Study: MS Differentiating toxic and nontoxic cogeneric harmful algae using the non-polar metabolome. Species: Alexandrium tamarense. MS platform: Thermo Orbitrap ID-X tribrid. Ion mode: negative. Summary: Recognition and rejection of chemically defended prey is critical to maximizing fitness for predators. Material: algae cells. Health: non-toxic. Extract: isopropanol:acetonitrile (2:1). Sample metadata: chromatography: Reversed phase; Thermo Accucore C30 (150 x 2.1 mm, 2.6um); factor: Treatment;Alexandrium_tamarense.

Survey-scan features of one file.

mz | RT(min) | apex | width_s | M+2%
1027.566 | 4.54 | 2.0e5 | 5 | -
815.514 | 4.54 | 1.7e5 | 5 | -
598.505 | 4.54 | 1.5e5 | 3 | -
997.519 | 4.54 | 1.3e5 | 9 | -
940.614 | 4.54 | 5.2e5 | 5 | 22
657.473 | 4.54 | 3.0e5 | 4 | -
1600.222 | 4.54 | 2.2e5 | 4 | 48
1700.255 | 4.54 | 1.2e5 | 3 | 64
1120.666 | 4.54 | 1.1e5 | 3 | -
1099.273 | 4.55 | 6.4e5 | 4 | 71
971.554 | 4.55 | 5.7e5 | 4 | 25
875.553 | 4.55 | 5.0e5 | 4 | 23
840.582 | 4.55 | 4.8e5 | 5 | 15
762.566 | 4.55 | 1.2e5 | 4 | -
675.465 | 4.55 | 1.1e5 | 5 | -
1029.596 | 4.55 | 1.1e5 | 4 | -
701.480 | 4.56 | 5.3e5 | 6 | 10
700.484 | 4.56 | 1.3e5 | 6 | -
1500.192 | 4.56 | 1.1e5 | 3 | -
1501.139 | 4.58 | 1.5e5 | 4 | 68
1121.719 | 4.59 | 1.6e5 | 5 | -
1123.731 | 4.59 | 1.5e5 | 4 | -
800.590 | 4.59 | 1.1e5 | 4 | -
909.517 | 4.60 | 1.8e5 | 4 | -
566.479 | 4.60 | 1.6e5 | 5 | -
965.493 | 4.60 | 1.3e5 | 5 | -
788.545 | 4.60 | 1.2e5 | 6 | -
1003.619 | 4.61 | 2.2e5 | 4 | 19
1502.086 | 4.61 | 2.0e5 | 3 | 37
576.499 | 4.61 | 1.5e5 | 4 | -
887.520 | 4.62 | 6.3e5 | 4 | 19
690.493 | 4.62 | 4.7e5 | 4 | 12
1152.653 | 4.62 | 2.9e5 | 4 | 21
826.568 | 4.62 | 2.6e5 | 3 | -
790.532 | 4.62 | 1.8e5 | 4 | -
1122.722 | 4.62 | 1.4e5 | 4 | -
612.476 | 4.63 | 2.0e5 | 4 | 36
798.610 | 4.64 | 3.9e5 | 5 | 15
736.483 | 4.64 | 3.9e5 | 4 | 13
824.626 | 4.64 | 2.3e5 | 4 | -
844.571 | 4.65 | 6.7e5 | 5 | 13
824.553 | 4.65 | 6.6e5 | 4 | -
602.514 | 4.65 | 3.9e5 | 2 | -
833.579 | 4.65 | 3.5e5 | 4 | -
967.508 | 4.65 | 3.4e5 | 6 | -
842.555 | 4.65 | 2.5e5 | 5 | -
969.524 | 4.66 | 3.6e5 | 6 | 25
780.509 | 4.66 | 1.1e5 | 5 | -
604.520 | 4.66 | 1.7e5 | 3 | -
666.531 | 4.68 | 3.7e5 | 4 | -
1094.650 | 4.68 | 2.6e5 | 5 | -
1074.621 | 4.68 | 1.9e5 | 7 | 44
788.495 | 4.68 | 1.2e5 | 6 | -
1029.596 | 4.69 | 1.8e5 | 4 | -
1001.565 | 4.69 | 1.6e5 | 7 | -
798.511 | 4.69 | 1.4e5 | 6 | -
497.433 | 4.69 | 1.3e5 | 4 | -
1245.018 | 4.69 | 1.1e5 | 3 | -
812.528 | 4.69 | 1.0e5 | 3 | -
703.527 | 4.70 | 3.5e5 | 5 | -
882.587 | 4.70 | 1.9e5 | 4 | -
640.625 | 4.70 | 1.6e5 | 5 | -
720.451 | 4.70 | 1.1e5 | 6 | -
1377.065 | 4.70 | 1.1e5 | 3 | -
849.573 | 4.70 | 1.0e5 | 6 | -
702.441 | 4.70 | 1.0e5 | 4 | -
1242.016 | 4.71 | 4.5e5 | 4 | 32
760.504 | 4.71 | 4.5e5 | 6 | -
1656.163 | 4.71 | 2.2e5 | 4 | 105
784.496 | 4.71 | 2.1e5 | 5 | -
1213.029 | 4.71 | 1.6e5 | 3 | -
1556.040 | 4.71 | 1.5e5 | 4 | -
748.515 | 4.71 | 1.5e5 | 6 | -
780.521 | 4.71 | 1.3e5 | 5 | -
766.505 | 4.71 | 1.2e5 | 5 | -
397.010 | 4.71 | 1.1e5 | 12 | -
673.521 | 4.72 | 2.3e5 | 4 | -
745.538 | 4.72 | 2.2e5 | 4 | -
748.446 | 4.72 | 2.2e5 | 4 | -
173.435 | 4.72 | 2.2e5 | 4 | -
692.547 | 4.72 | 2.0e5 | 4 | -
656.506 | 4.72 | 1.7e5 | 4 | -
1023.448 | 4.72 | 1.7e5 | 3 | -
455.014 | 4.72 | 1.5e5 | 8 | -
1170.003 | 4.72 | 1.5e5 | 3 | -
1168.952 | 4.72 | 1.3e5 | 3 | -
1207.043 | 4.72 | 1.2e5 | 4 | -
738.417 | 4.72 | 1.2e5 | 5 | -
1817.551 | 4.72 | 1.1e5 | 3 | 89
706.480 | 4.72 | 1.0e5 | 3 | -
600.453 | 4.73 | 5.3e5 | 4 | -
669.436 | 4.73 | 2.7e5 | 5 | -
1097.880 | 4.73 | 1.9e5 | 3 | -
1665.957 | 4.73 | 1.6e5 | 49 | -
883.590 | 4.73 | 1.4e5 | 6 | -
630.507 | 4.73 | 1.2e5 | 4 | -
397.369 | 4.73 | 1.2e5 | 13 | -
628.512 | 4.73 | 1.1e5 | 6 | -
800.545 | 4.73 | 1.0e5 | 5 | -
1320.031 | 4.73 | 1.0e5 | 4 | -
896.699 | 4.73 | 1.0e5 | 4 | -
1365.058 | 4.74 | 1.5e5 | 3 | -
1100.992 | 4.75 | 1.6e5 | 3 | -
658.508 | 4.76 | 2.3e5 | 4 | -
1391.073 | 4.76 | 1.9e5 | 3 | 63
769.547 | 4.76 | 1.2e5 | 12 | -
159.975 | 4.77 | 2.5e5 | 7 | -
1022.629 | 4.77 | 2.4e5 | 5 | -
874.642 | 4.77 | 1.0e5 | 4 | -
939.911 | 4.78 | 4.2e5 | 4 | 27
514.460 | 4.78 | 3.4e5 | 5 | -
609.451 | 4.78 | 1.4e5 | 4 | -
1016.569 | 4.78 | 1.1e5 | 6 | -
913.536 | 4.78 | 1.0e5 | 4 | -
924.657 | 4.78 | 5.7e5 | 5 | 25
677.480 | 4.78 | 4.1e5 | 4 | -
867.545 | 4.78 | 3.6e5 | 5 | 20
1240.021 | 4.78 | 3.5e5 | 3 | -
789.529 | 4.78 | 2.5e5 | 4 | 38
753.512 | 4.78 | 2.2e5 | 4 | -
323.013 | 4.78 | 1.7e5 | 34 | -
1402.410 | 4.78 | 1.7e5 | 3 | -
686.477 | 4.78 | 1.6e5 | 4 | 47
684.524 | 4.79 | 3.0e5 | 4 | -
986.522 | 4.79 | 1.3e5 | 4 | -
985.519 | 4.79 | 1.2e5 | 4 | -
923.525 | 4.79 | 1.2e5 | 6 | -
646.505 | 4.79 | 1.2e5 | 3 | -
855.537 | 4.80 | 4.1e5 | 5 | 18
1010.694 | 4.80 | 3.6e5 | 4 | 22
567.510 | 4.80 | 1.1e5 | 3 | -
433.012 | 4.80 | 1.0e5 | 34 | -
636.521 | 4.81 | 6.3e5 | 6 | -
975.955 | 4.81 | 3.2e5 | 3 | -
917.544 | 4.81 | 2.6e5 | 4 | -
820.317 | 4.81 | 2.3e5 | 3 | -
843.526 | 4.81 | 1.6e5 | 4 | -
529.427 | 4.81 | 1.2e5 | 3 | -
1124.660 | 4.81 | 1.2e5 | 3 | -
821.546 | 4.82 | 1.4e5 | 6 | -
473.005 | 4.82 | 1.1e5 | 35 | -
626.492 | 4.82 | 1.0e5 | 6 | -
750.498 | 4.83 | 1.5e5 | 5 | -
465.018 | 4.83 | 1.0e5 | 36 | -
704.508 | 4.84 | 2.0e5 | 5 | -
513.457 | 4.84 | 1.4e5 | 4 | -
566.478 | 4.84 | 1.3e5 | 6 | -
591.471 | 4.84 | 1.1e5 | 6 | -
637.461 | 4.85 | 4.2e5 | 5 | -
248.961 | 4.87 | 1.6e5 | 9 | -
351.008 | 4.87 | 1.1e5 | 11 | -
405.017 | 4.88 | 1.6e5 | 45 | -
950.673 | 4.88 | 1.4e5 | 5 | -
747.589 | 4.88 | 1.0e5 | 6 | -
835.594 | 4.89 | 6.8e5 | 6 | 18
1035.643 | 4.89 | 1.2e5 | 8 | -
373.010 | 4.90 | 2.0e5 | 44 | -
212.911 | 4.90 | 1.7e5 | 7 | -
358.994 | 4.90 | 1.2e5 | 31 | -
259.002 | 4.91 | 1.6e5 | 33 | -
200.859 | 4.91 | 1.2e5 | 17 | -
750.529 | 4.92 | 1.1e5 | 5 | -
1765.952 | 4.92 | 1.1e5 | 31 | -
1013.550 | 4.93 | 5.4e5 | 4 | -
692.508 | 4.93 | 4.8e5 | 4 | -
738.498 | 4.93 | 3.2e5 | 4 | -
606.510 | 4.93 | 2.6e5 | 5 | -
578.515 | 4.93 | 2.1e5 | 2 | -
830.556 | 4.93 | 1.3e5 | 6 | -
300.992 | 4.93 | 1.2e5 | 34 | -
368.999 | 4.93 | 1.1e5 | 11 | -
614.492 | 4.94 | 6.2e5 | 4 | 32
971.554 | 4.94 | 5.7e5 | 4 | 25
991.631 | 4.94 | 4.5e5 | 8 | -
995.540 | 4.94 | 4.1e5 | 3 | 15
988.537 | 4.94 | 3.4e5 | 8 | 11
857.594 | 4.94 | 2.9e5 | 4 | 15
933.539 | 4.94 | 2.4e5 | 3 | 24
582.510 | 4.94 | 1.7e5 | 6 | -
779.560 | 4.94 | 1.6e5 | 4 | -
1069.663 | 4.94 | 1.1e5 | 4 | -
159.975 | 4.95 | 5.5e5 | 6 | -
739.516 | 4.95 | 2.7e5 | 4 | -
156.981 | 4.95 | 2.3e5 | 5 | -
641.511 | 4.95 | 1.3e5 | 3 | -
816.576 | 4.95 | 1.2e5 | 6 | -
995.665 | 4.95 | 1.1e5 | 6 | -
913.497 | 4.95 | 1.1e5 | 4 | -
1185.732 | 4.95 | 1.1e5 | 4 | -
721.468 | 4.95 | 1.1e5 | 5 | -
1027.566 | 4.95 | 1.0e5 | 4 | -
652.484 | 4.96 | 2.3e5 | 4 | -
981.524 | 4.96 | 1.9e5 | 5 | -
1071.505 | 4.97 | 1.7e5 | 4 | 56
1061.476 | 4.97 | 1.2e5 | 4 | -
194.989 | 4.97 | 1.0e5 | 24 | -
983.539 | 4.98 | 4.9e5 | 4 | 17
1285.763 | 4.98 | 4.0e5 | 4 | 40
957.524 | 4.98 | 2.4e5 | 5 | 18
513.457 | 4.98 | 1.5e5 | 3 | -
1006.523 | 4.98 | 1.2e5 | 6 | -
953.529 | 4.98 | 1.0e5 | 6 | -
996.669 | 4.98 | 1.0e5 | 5 | -
938.536 | 4.99 | 2.5e5 | 6 | -
1011.571 | 4.99 | 1.3e5 | 6 | -
838.641 | 4.99 | 1.1e5 | 6 | -
700.492 | 5.00 | 4.0e5 | 5 | 35
580.494 | 5.00 | 2.5e5 | 6 | -
690.464 | 5.00 | 1.6e5 | 5 | 78
650.536 | 5.00 | 1.4e5 | 6 | -
387.026 | 5.00 | 1.2e5 | 43 | -
987.534 | 5.01 | 4.2e5 | 8 | -
637.461 | 5.01 | 2.2e5 | 6 | -
423.007 | 5.02 | 1.3e5 | 34 | -
469.030 | 5.02 | 1.2e5 | 35 | -
1093.666 | 5.02 | 1.2e5 | 6 | -
519.027 | 5.02 | 1.1e5 | 35 | -
355.019 | 5.03 | 1.8e5 | 28 | -
814.470 | 5.03 | 1.5e5 | 4 | -
218.989 | 5.03 | 1.1e5 | 19 | -
1151.762 | 5.03 | 1.1e5 | 5 | -
451.039 | 5.03 | 1.0e5 | 29 | -
999.534 | 5.03 | 5.8e5 | 8 | -
768.480 | 5.03 | 3.5e5 | 4 | 31
1091.708 | 5.03 | 2.8e5 | 8 | 26
291.008 | 5.03 | 1.6e5 | 17 | -
341.004 | 5.03 | 1.6e5 | 34 | -
226.995 | 5.03 | 1.2e5 | 39 | -
487.020 | 5.03 | 1.2e5 | 41 | -
988.710 | 5.05 | 2.8e5 | 9 | -
617.482 | 5.05 | 1.3e5 | 4 | -
204.989 | 5.05 | 1.2e5 | 47 | -
742.540 | 5.06 | 1.3e5 | 5 | -
1069.663 | 5.07 | 1.5e5 | 4 | 33
1089.692 | 5.08 | 1.5e5 | 6 | -
703.496 | 5.08 | 1.1e5 | 6 | -
787.558 | 5.09 | 6.0e5 | 5 | -
989.714 | 5.09 | 1.7e5 | 9 | -
855.545 | 5.09 | 1.6e5 | 6 | -
921.575 | 5.09 | 1.4e5 | 6 | -
677.584 | 5.09 | 1.2e5 | 4 | -
351.008 | 5.09 | 1.1e5 | 12 | -
972.715 | 5.11 | 1.8e5 | 9 | -
801.565 | 5.11 | 1.3e5 | 5 | -
997.519 | 5.11 | 1.3e5 | 6 | -
273.017 | 5.11 | 1.1e5 | 18 | -
662.536 | 5.12 | 1.8e5 | 4 | -
998.522 | 5.12 | 1.4e5 | 4 | -
1005.683 | 5.12 | 1.3e5 | 6 | -
786.647 | 5.12 | 1.1e5 | 4 | -
1005.635 | 5.13 | 4.5e5 | 6 | 20
1173.292 | 5.13 | 4.5e5 | 4 | 82
345.104 | 5.13 | 1.7e5 | 23 | -
730.524 | 5.13 | 1.2e5 | 4 | -
1035.643 | 5.14 | 3.5e5 | 6 | -
844.608 | 5.14 | 3.3e5 | 5 | 15
703.599 | 5.14 | 1.9e5 | 6 | -
639.484 | 5.14 | 1.8e5 | 5 | -
437.023 | 5.14 | 1.4e5 | 26 | -
419.032 | 5.14 | 1.1e5 | 41 | -
981.524 | 5.15 | 3.0e5 | 6 | 27
299.099 | 5.15 | 3.9e5 | 23 | -
276.992 | 5.15 | 1.1e5 | 32 | -
174.956 | 5.15 | 1.1e5 | 34 | -
391.001 | 5.16 | 1.5e5 | 33 | -
192.989 | 5.16 | 1.5e5 | 29 | -
341.145 | 5.16 | 1.1e5 | 17 | -
1080.698 | 5.17 | 1.5e5 | 5 | -
805.668 | 5.18 | 2.6e5 | 5 | -
691.563 | 5.19 | 4.9e5 | 5 | 14
993.647 | 5.19 | 2.0e5 | 12 | 23
831.572 | 5.20 | 2.7e5 | 4 | -
652.513 | 5.20 | 2.7e5 | 4 | -
698.503 | 5.20 | 2.1e5 | 4 | -
613.331 | 5.20 | 2.0e5 | 6 | -
501.036 | 5.20 | 1.1e5 | 23 | -
1227.670 | 5.21 | 6.2e5 | 7 | 32
753.556 | 5.21 | 3.0e5 | 3 | 31
853.554 | 5.21 | 1.9e5 | 4 | -
1436.166 | 5.21 | 1.7e5 | 3 | 35
574.497 | 5.21 | 1.1e5 | 3 | -
877.562 | 5.21 | 1.0e5 | 3 | -
1254.108 | 5.22 | 1.4e5 | 3 | -
817.504 | 5.22 | 1.3e5 | 3 | -
649.514 | 5.23 | 5.9e5 | 4 | 7
293.176 | 5.23 | 2.3e5 | 21 | -
642.531 | 5.23 | 2.1e5 | 3 | -
749.534 | 5.23 | 1.8e5 | 4 | -
598.516 | 5.23 | 1.1e5 | 3 | -
571.497 | 5.24 | 3.3e5 | 3 | -
411.384 | 5.24 | 2.7e5 | 7 | -
511.485 | 5.24 | 2.3e5 | 3 | -
667.515 | 5.24 | 2.3e5 | 3 | -
638.536 | 5.24 | 1.9e5 | 4 | -
731.594 | 5.24 | 1.9e5 | 4 | -
844.571 | 5.24 | 1.3e5 | 4 | -
1007.540 | 5.24 | 1.3e5 | 4 | -
573.494 | 5.24 | 1.2e5 | 2 | -
1253.974 | 5.25 | 5.1e5 | 3 | 40
1018.661 | 5.25 | 5.1e5 | 4 | 19
635.489 | 5.25 | 4.0e5 | 3 | -
1066.655 | 5.25 | 3.8e5 | 4 | 25
1023.447 | 5.25 | 3.0e5 | 3 | 50
983.539 | 5.25 | 2.4e5 | 3 | -
665.500 | 5.25 | 1.8e5 | 3 | -
1280.976 | 5.25 | 1.6e5 | 2 | -
1252.977 | 5.25 | 1.5e5 | 2 | -
1626.110 | 5.26 | 4.3e5 | 3 | 110
1025.550 | 5.26 | 2.0e5 | 3 | -
1026.447 | 5.26 | 1.7e5 | 2 | 47
1010.558 | 5.26 | 1.4e5 | 2 | -
1684.082 | 5.26 | 1.3e5 | 4 | -
855.636 | 5.26 | 1.1e5 | 4 | -
969.556 | 5.26 | 1.1e5 | 3 | -
828.584 | 5.26 | 1.1e5 | 5 | -
747.484 | 5.27 | 6.0e5 | 5 | 15
826.569 | 5.27 | 2.0e5 | 6 | -
746.487 | 5.27 | 1.4e5 | 4 | -
1859.205 | 5.27 | 2.3e5 | 4 | 74
1542.024 | 5.27 | 1.7e5 | 3 | -
1837.066 | 5.28 | 4.9e5 | 6 | 69
1089.505 | 5.28 | 1.7e5 | 8 | -
793.474 | 5.28 | 1.6e5 | 3 | -
764.581 | 5.28 | 1.6e5 | 7 | -
749.467 | 5.28 | 1.3e5 | 4 | -
173.435 | 5.29 | 2.5e5 | 3 | -
1932.051 | 5.29 | 1.7e5 | 6 | -
959.539 | 5.29 | 1.6e5 | 6 | -
1930.049 | 5.29 | 1.2e5 | 6 | -
696.486 | 5.29 | 1.2e5 | 2 | -
970.518 | 5.30 | 4.6e5 | 3 | -
1071.512 | 5.30 | 2.1e5 | 6 | -
1041.509 | 5.30 | 1.3e5 | 6 | -
1051.549 | 5.30 | 1.1e5 | 5 | -
971.522 | 5.31 | 5.5e5 | 5 | -
1066.515 | 5.31 | 1.9e5 | 5 | -
998.522 | 5.31 | 1.3e5 | 7 | -
945.203 | 5.31 | 1.3e5 | 6 | -
946.194 | 5.31 | 1.1e5 | 4 | -
962.979 | 5.31 | 1.0e5 | 7 | -
1053.455 | 5.32 | 2.2e5 | 4 | -
1931.049 | 5.32 | 1.5e5 | 6 | -
961.962 | 5.32 | 1.2e5 | 6 | -
1836.062 | 5.33 | 3.1e5 | 6 | -
1069.667 | 5.33 | 2.9e5 | 6 | 37
951.514 | 5.33 | 2.2e5 | 7 | -
173.436 | 5.33 | 2.1e5 | 4 | -
1008.535 | 5.33 | 2.1e5 | 6 | -
1027.493 | 5.33 | 1.9e5 | 6 | -
1042.512 | 5.33 | 1.1e5 | 4 | -
1382.771 | 5.34 | 2.9e5 | 4 | 22
200.859 | 5.34 | 1.7e5 | 6 | -
997.519 | 5.34 | 1.5e5 | 10 | -
212.911 | 5.34 | 1.3e5 | 8 | -
1024.518 | 5.35 | 2.7e5 | 6 | -
1065.512 | 5.35 | 2.5e5 | 6 | -
1009.538 | 5.35 | 2.2e5 | 5 | -
664.309 | 5.35 | 1.7e5 | 4 | -
1050.546 | 5.35 | 1.5e5 | 6 | -
994.634 | 5.35 | 1.4e5 | 3 | -
884.564 | 5.36 | 2.9e5 | 4 | -
722.503 | 5.37 | 3.6e5 | 3 | -
906.656 | 5.37 | 1.1e5 | 5 | -
988.710 | 5.37 | 1.1e5 | 7 | -
1594.037 | 5.38 | 6.8e5 | 3 | 80
1517.059 | 5.38 | 2.0e5 | 4 | 70
598.497 | 5.38 | 1.7e5 | 4 | -
676.513 | 5.38 | 1.4e5 | 3 | -
796.503 | 5.39 | 1.4e5 | 8 | -
667.515 | 5.39 | 1.3e5 | 4 | -
799.483 | 5.39 | 6.7e5 | 6 | 13
900.658 | 5.39 | 5.5e5 | 5 | 23
797.500 | 5.39 | 4.0e5 | 9 | -
626.536 | 5.39 | 3.6e5 | 4 | -
1741.104 | 5.39 | 1.9e5 | 4 | 76
905.652 | 5.39 | 1.6e5 | 5 | -
843.489 | 5.39 | 1.6e5 | 8 | -
929.493 | 5.39 | 1.6e5 | 6 | -
1834.051 | 5.39 | 1.2e5 | 2 | -
740.514 | 5.39 | 1.1e5 | 4 | -
570.510 | 5.39 | 1.0e5 | 5 | -
730.515 | 5.40 | 6.0e5 | 7 | -
968.540 | 5.40 | 5.6e5 | 4 | -
1039.517 | 5.40 | 4.5e5 | 4 | -
800.626 | 5.40 | 3.8e5 | 5 | -
985.543 | 5.40 | 2.2e5 | 4 | -
775.558 | 5.40 | 1.5e5 | 5 | -
963.497 | 5.40 | 1.3e5 | 3 | -
675.476 | 5.41 | 2.3e5 | 5 | 42
173.436 | 5.41 | 1.7e5 | 3 | -
923.511 | 5.41 | 1.3e5 | 6 | -
1081.507 | 5.41 | 1.0e5 | 5 | -
728.515 | 5.42 | 3.1e5 | 7 | -
1848.043 | 5.42 | 2.6e5 | 5 | -
924.518 | 5.42 | 1.6e5 | 2 | -
685.505 | 5.42 | 1.5e5 | 6 | -
1013.514 | 5.42 | 1.3e5 | 7 | -
172.830 | 5.42 | 1.2e5 | 8 | -
1107.704 | 5.42 | 1.1e5 | 9 | -
746.502 | 5.42 | 1.0e5 | 6 | -
